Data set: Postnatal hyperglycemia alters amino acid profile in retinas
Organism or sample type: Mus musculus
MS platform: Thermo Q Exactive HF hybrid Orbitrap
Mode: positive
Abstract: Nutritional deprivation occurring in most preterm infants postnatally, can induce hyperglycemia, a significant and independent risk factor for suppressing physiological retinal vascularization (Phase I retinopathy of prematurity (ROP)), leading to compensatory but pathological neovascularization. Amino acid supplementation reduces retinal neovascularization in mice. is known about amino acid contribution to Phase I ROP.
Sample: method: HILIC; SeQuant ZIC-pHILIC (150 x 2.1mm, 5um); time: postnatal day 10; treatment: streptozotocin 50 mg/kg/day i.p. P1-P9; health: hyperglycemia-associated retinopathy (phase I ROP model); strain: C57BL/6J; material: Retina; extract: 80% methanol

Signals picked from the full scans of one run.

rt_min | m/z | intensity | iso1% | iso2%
9.50 | 183.0782 | 3.3e5 | - | -
9.50 | 121.0650 | 3.1e5 | - | -
9.50 | 130.0676 | 2.1e5 | - | -
9.50 | 137.0597 | 1.5e5 | - | -
9.50 | 260.0581 | 1.1e5 | - | -
9.50 | 127.0760 | 1.1e5 | - | -
9.50 | 206.0809 | 9.6e4 | - | -
9.50 | 373.1821 | 9.1e4 | - | -
9.50 | 429.1006 | 9.0e4 | - | -
9.50 | 109.0651 | 7.6e4 | - | -
9.50 | 98.0782 | 7.3e4 | - | -
9.50 | 107.0494 | 6.4e4 | - | -
9.50 | 105.0744 | 6.3e4 | - | -
9.50 | 130.0864 | 6.0e4 | - | -
9.50 | 123.0194 | 5.9e4 | - | -
9.50 | 144.0961 | 4.8e4 | - | -
9.50 | 279.1587 | 4.8e4 | - | -
9.50 | 632.1567 | 4.5e4 | - | -
9.50 | 202.2275 | 4.4e4 | - | -
9.50 | 298.1142 | 3.9e4 | - | -
9.50 | 99.0558 | 3.9e4 | - | -
9.50 | 385.2190 | 3.8e4 | - | -
9.52 | 223.1074 | 3.6e5 | 13 | -
9.52 | 155.1543 | 3.4e5 | - | -
9.52 | 393.1687 | 2.1e5 | 20 | 21
9.52 | 164.0703 | 1.5e5 | - | -
9.52 | 156.0766 | 1.3e5 | - | -
9.52 | 100.1126 | 1.2e5 | - | -
9.52 | 230.1213 | 7.9e4 | - | -
9.52 | 194.1125 | 5.2e4 | - | -
9.52 | 187.1262 | 5.1e4 | - | -
9.52 | 205.0968 | 4.8e4 | - | -
9.52 | 86.0971 | 4.1e4 | - | -
9.54 | 194.0446 | 4.3e5 | - | -
9.54 | 100.0762 | 3.3e5 | - | -
9.54 | 134.0601 | 1.8e5 | - | -
9.54 | 175.0577 | 1.1e5 | - | -
9.54 | 193.0946 | 1.1e5 | - | -
9.54 | 220.0367 | 9.7e4 | - | -
9.54 | 103.0547 | 9.2e4 | - | -
9.54 | 168.0767 | 8.5e4 | - | -
9.54 | 128.0708 | 8.0e4 | - | -
9.54 | 212.1497 | 6.9e4 | - | -
9.54 | 876.1200 | 6.9e4 | - | -
9.54 | 177.0870 | 6.6e4 | - | -
9.54 | 140.0377 | 6.1e4 | - | -
9.54 | 214.0989 | 6.0e4 | - | -
9.54 | 188.0703 | 4.9e4 | - | -
9.57 | 190.1435 | 2.0e5 | - | -
9.57 | 243.0948 | 1.5e5 | - | -
9.57 | 231.1450 | 1.2e5 | - | -
9.57 | 302.0808 | 9.0e4 | - | -
9.57 | 247.1286 | 7.5e4 | - | -
9.57 | 220.1177 | 5.3e4 | - | -
9.57 | 261.0543 | 4.1e4 | - | -
9.59 | 243.1085 | 1.4e5 | - | -
9.59 | 338.3414 | 1.2e5 | 30 | -
9.59 | 106.0867 | 4.6e4 | - | -
9.59 | 423.0840 | 3.9e4 | - | -
9.59 | 213.0943 | 3.6e4 | - | -
9.61 | 208.0813 | 3.9e5 | - | -
9.61 | 389.1553 | 1.5e5 | - | -
9.61 | 161.0921 | 1.5e5 | - | -
9.61 | 150.0775 | 1.4e5 | - | -
9.61 | 168.0629 | 1.2e5 | - | -
9.61 | 347.0945 | 9.6e4 | - | -
9.61 | 246.0371 | 8.7e4 | - | -
9.61 | 210.0606 | 6.6e4 | - | -
9.61 | 458.7224 | 6.6e4 | - | -
9.61 | 212.1517 | 5.8e4 | - | -
9.61 | 314.0841 | 4.7e4 | - | -
9.61 | 247.1650 | 4.2e4 | - | -
9.63 | 162.2611 | 2.6e5 | - | -
9.63 | 181.0080 | 1.1e5 | - | -
9.63 | 168.0768 | 1.1e5 | - | -
9.63 | 248.0267 | 1.1e5 | - | -
9.63 | 334.1394 | 9.7e4 | - | -
9.63 | 146.0925 | 7.2e4 | - | -
9.63 | 166.0863 | 6.7e4 | - | -
9.66 | 88.0763 | 1.9e5 | - | -
9.66 | 162.0636 | 1.5e5 | - | -
9.66 | 161.9691 | 1.5e5 | - | -
9.66 | 371.1127 | 1.0e5 | - | -
9.66 | 225.1078 | 7.8e4 | - | -
9.66 | 291.0695 | 7.7e4 | - | -
9.66 | 283.1164 | 4.0e4 | - | -
9.69 | 161.9630 | 3.2e5 | 32 | -
9.71 | 217.6565 | 3.0e5 | - | -
9.71 | 162.3615 | 1.8e5 | - | -
9.71 | 369.2129 | 1.5e5 | - | -
9.71 | 161.1303 | 1.5e5 | - | -
9.71 | 161.8622 | 1.3e5 | - | -
9.71 | 144.0656 | 1.1e5 | - | -
9.71 | 628.3095 | 8.9e4 | - | -
9.71 | 160.0230 | 8.3e4 | - | -
9.71 | 279.2515 | 6.2e4 | - | -
9.73 | 85.0290 | 1.6e5 | - | -
9.73 | 461.6176 | 1.0e5 | - | -
9.73 | 148.1239 | 9.6e4 | - | -
9.73 | 186.9356 | 8.4e4 | - | -
9.73 | 160.2067 | 8.0e4 | - | -
9.73 | 323.2171 | 7.5e4 | - | -
9.73 | 226.1933 | 7.4e4 | - | -
9.73 | 88.3555 | 7.1e4 | - | -
9.73 | 78.2664 | 6.0e4 | - | -
9.75 | 128.9537 | 3.3e5 | - | -
9.75 | 161.5421 | 2.1e5 | 30 | -
9.75 | 161.5458 | 1.5e5 | - | -
9.75 | 97.9919 | 1.4e5 | - | -
9.75 | 226.1910 | 7.9e4 | - | -
9.75 | 101.0602 | 6.4e4 | - | -
9.75 | 148.0967 | 6.4e4 | - | -
9.75 | 78.2671 | 5.2e4 | - | -
9.78 | 161.5428 | 2.4e5 | - | -
9.78 | 162.6847 | 2.3e5 | - | -
9.78 | 162.6809 | 1.4e5 | - | -
9.78 | 348.0699 | 7.3e4 | - | -
9.80 | 291.0212 | 1.6e5 | - | -
9.80 | 574.0947 | 1.4e5 | - | -
9.80 | 904.7784 | 9.2e4 | - | -
9.80 | 628.3189 | 9.0e4 | - | -
9.80 | 332.0750 | 8.8e4 | - | -
9.80 | 353.4265 | 7.5e4 | - | -
9.80 | 291.0695 | 6.1e4 | - | -
9.80 | 69.8119 | 5.7e4 | - | -
9.80 | 115.4032 | 5.5e4 | - | -
9.80 | 100.5293 | 5.3e4 | - | -
9.80 | 123.0405 | 5.0e4 | - | -
9.80 | 305.1274 | 4.7e4 | - | -
9.82 | 269.0393 | 4.2e5 | - | -
9.82 | 163.1538 | 3.6e5 | - | -
9.82 | 176.0916 | 1.9e5 | - | -
9.82 | 147.1147 | 1.5e5 | - | -
9.82 | 136.0617 | 1.4e5 | - | -
9.82 | 87.0447 | 1.2e5 | - | -
9.82 | 276.1440 | 1.0e5 | - | -
9.82 | 276.1075 | 5.8e4 | - | -
9.82 | 133.8417 | 5.3e4 | - | -
9.82 | 81.0454 | 5.0e4 | - | -
9.82 | 235.9127 | 4.5e4 | - | -
9.82 | 130.9666 | 3.7e4 | - | -
9.84 | 144.1019 | 2.7e5 | - | -
9.84 | 271.0920 | 1.6e5 | - | -
9.84 | 220.0636 | 1.2e5 | - | -
9.84 | 279.1185 | 8.2e4 | - | -
9.84 | 137.9838 | 6.9e4 | - | -
9.84 | 246.1445 | 5.8e4 | - | -
9.84 | 130.0864 | 3.3e4 | - | -
9.86 | 261.1208 | 5.4e4 | - | -
9.86 | 385.2641 | 3.4e4 | - | -
9.89 | 203.1023 | 4.3e5 | - | -
9.89 | 407.1104 | 2.5e5 | - | -
9.89 | 180.0443 | 1.3e5 | - | -
9.89 | 277.0891 | 1.3e5 | - | -
9.89 | 204.0558 | 1.2e5 | - | -
9.89 | 105.0427 | 1.2e5 | - | -
9.89 | 190.1186 | 1.1e5 | - | -
9.89 | 232.0424 | 9.4e4 | - | -
9.89 | 244.0789 | 7.8e4 | - | -
9.89 | 181.0080 | 7.2e4 | - | -
9.89 | 172.1206 | 4.8e4 | - | -
9.89 | 88.0222 | 4.5e4 | - | -
9.89 | 255.1061 | 4.2e4 | - | -
9.89 | 180.1592 | 4.0e4 | - | -
9.91 | 596.2170 | 2.0e5 | 29 | 11
9.91 | 112.0509 | 8.3e4 | - | -
9.91 | 162.0394 | 6.3e4 | - | -
9.91 | 146.1652 | 5.0e4 | - | -
9.91 | 429.0925 | 4.1e4 | - | -
9.91 | 139.0503 | 4.0e4 | - | -
9.91 | 178.1072 | 3.6e4 | - | -
9.91 | 224.0704 | 3.3e4 | - | -
9.93 | 129.0660 | 2.6e5 | - | -
9.93 | 213.1231 | 2.5e5 | 10 | -
9.93 | 276.1551 | 6.4e4 | - | -
9.93 | 127.0504 | 5.6e4 | - | -
9.93 | 256.1652 | 3.2e4 | - | -
9.95 | 262.1282 | 3.7e5 | 12 | -
9.95 | 344.0885 | 2.6e5 | 10 | -
9.95 | 270.1192 | 1.4e5 | - | -
9.95 | 188.0351 | 1.2e5 | - | -
9.95 | 182.0480 | 1.1e5 | - | -
9.95 | 175.1075 | 1.0e5 | - | -
9.95 | 180.0865 | 1.0e5 | - | -
9.95 | 147.0764 | 9.3e4 | - | -
9.95 | 366.0704 | 6.7e4 | - | -
9.95 | 194.0488 | 6.3e4 | - | -
9.95 | 372.0834 | 5.4e4 | - | -
9.95 | 161.0922 | 5.0e4 | - | -
9.95 | 174.0328 | 4.1e4 | - | -
9.95 | 343.2338 | 3.5e4 | - | -
9.95 | 125.0824 | 3.4e4 | - | -
9.97 | 162.0762 | 2.5e5 | - | -
9.97 | 160.1083 | 1.7e5 | - | -
9.97 | 357.2129 | 9.6e4 | - | -
9.97 | 350.1013 | 8.1e4 | - | -
9.97 | 198.0971 | 7.5e4 | - | -
9.97 | 131.0817 | 6.6e4 | - | -
9.97 | 194.0844 | 6.4e4 | - | -
9.97 | 254.0802 | 6.2e4 | - | -
